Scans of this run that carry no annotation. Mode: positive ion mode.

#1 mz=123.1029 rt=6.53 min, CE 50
(93.9419 7) | (76.0941 100) | (59.0677 11)

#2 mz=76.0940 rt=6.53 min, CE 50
(76.0941 76) | (60.0672 14) | (59.0675 100)

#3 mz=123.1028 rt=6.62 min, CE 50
(117.3186 3) | (90.3844 3) | (76.0941 100) | (62.7760 4) | (61.7821 4) | (59.0676 21) | (49.3197 4) | (44.2290 4)

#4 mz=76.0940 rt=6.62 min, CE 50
(76.0941 81) | (60.0673 14) | (59.0676 100)

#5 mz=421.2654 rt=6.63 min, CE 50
(228.4504 51) | (228.4028 100) | (103.2632 26) | (56.8530 27) | (55.2951 27)

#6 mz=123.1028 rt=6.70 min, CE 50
(76.0941 100) | (59.0676 14) | (43.7626 3)

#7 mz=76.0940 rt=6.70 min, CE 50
(76.0941 79) | (60.0672 14) | (59.0675 100)

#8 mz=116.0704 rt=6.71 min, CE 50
(116.0705 21) | (70.0651 100)

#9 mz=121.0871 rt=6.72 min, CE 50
(121.0858 29) | (104.0576 13) | (74.0784 100)

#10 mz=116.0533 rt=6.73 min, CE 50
(70.0650 100)

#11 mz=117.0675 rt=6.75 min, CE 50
(71.0683 100) | (70.0650 30)

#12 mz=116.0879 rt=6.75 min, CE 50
(70.0650 100)

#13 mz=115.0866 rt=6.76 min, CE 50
(70.0650 100)

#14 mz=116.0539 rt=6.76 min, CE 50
(70.0650 100)

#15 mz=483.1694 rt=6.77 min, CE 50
(110.0714 100) | (70.0650 30) | (59.8865 29) | (54.9717 31)

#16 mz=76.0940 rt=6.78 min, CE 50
(76.0941 77) | (60.0673 14) | (59.0676 100)

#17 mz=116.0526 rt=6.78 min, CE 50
(70.0651 100)

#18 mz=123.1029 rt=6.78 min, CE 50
(94.5335 8) | (76.0941 100) | (69.5457 9) | (59.0675 17) | (46.5175 9)

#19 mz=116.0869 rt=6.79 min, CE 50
(70.0650 100)

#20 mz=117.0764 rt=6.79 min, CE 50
(117.0741 24) | (71.0683 100) | (70.0650 27)

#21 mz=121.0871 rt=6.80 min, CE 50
(121.0870 19) | (74.0784 100)

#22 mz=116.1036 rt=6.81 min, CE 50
(70.0650 100)

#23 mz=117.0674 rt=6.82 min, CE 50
(71.0683 100) | (70.0650 30)

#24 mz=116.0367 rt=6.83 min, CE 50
(70.0650 100)

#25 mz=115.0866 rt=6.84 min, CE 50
(70.0650 100)

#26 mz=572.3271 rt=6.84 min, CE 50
(491.1957 31) | (213.1238 53) | (171.0755 31) | (86.0956 36) | (70.0652 100)

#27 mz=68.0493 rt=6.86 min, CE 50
(68.0494 100) | (41.0385 6)

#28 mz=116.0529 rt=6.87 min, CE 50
(70.0650 100)

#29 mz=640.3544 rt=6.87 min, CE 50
(434.2337 66) | (280.1111 63) | (86.0963 100) | (72.0808 86)

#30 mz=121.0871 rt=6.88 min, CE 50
(121.0871 16) | (74.0784 100)

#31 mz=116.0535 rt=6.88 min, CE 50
(70.0650 100)

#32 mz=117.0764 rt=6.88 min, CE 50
(117.0741 22) | (71.0683 100) | (70.0650 28)

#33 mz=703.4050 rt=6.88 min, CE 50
(587.1491 32) | (446.9222 28) | (245.1308 33) | (200.7926 32) | (187.1077 100) | (127.0871 44) | (125.0730 28)

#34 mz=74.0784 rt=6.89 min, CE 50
(74.0784 100) | (57.0333 3) | (56.0494 5) | (46.0643 2) | (40.9844 1)

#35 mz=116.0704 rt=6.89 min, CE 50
(116.0705 22) | (70.0650 100)

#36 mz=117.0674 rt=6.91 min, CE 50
(71.0683 100) | (70.0650 28)

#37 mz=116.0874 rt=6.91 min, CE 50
(70.0650 100)

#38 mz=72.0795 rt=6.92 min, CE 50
(72.0807 88) | (57.0572 15) | (55.0542 100)

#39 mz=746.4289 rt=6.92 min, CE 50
(488.2666 12) | (248.6600 11) | (228.4595 39) | (228.4106 100) | (228.3546 17) | (187.1076 36) | (122.7632 14) | (94.7581 17) | (86.0964 13)

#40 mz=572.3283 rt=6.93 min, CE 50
(550.5164 27) | (449.3421 25) | (293.3326 23) | (292.0556 25) | (239.9070 24) | (234.0062 24) | (213.1238 32) | (70.0652 100)

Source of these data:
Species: Escherichia coli
MS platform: Thermo Orbitrap Exploris 240
Strain: clinical isolate
Time: 0 h
Material: culture supernatant
Dose: 4x MIC
Study: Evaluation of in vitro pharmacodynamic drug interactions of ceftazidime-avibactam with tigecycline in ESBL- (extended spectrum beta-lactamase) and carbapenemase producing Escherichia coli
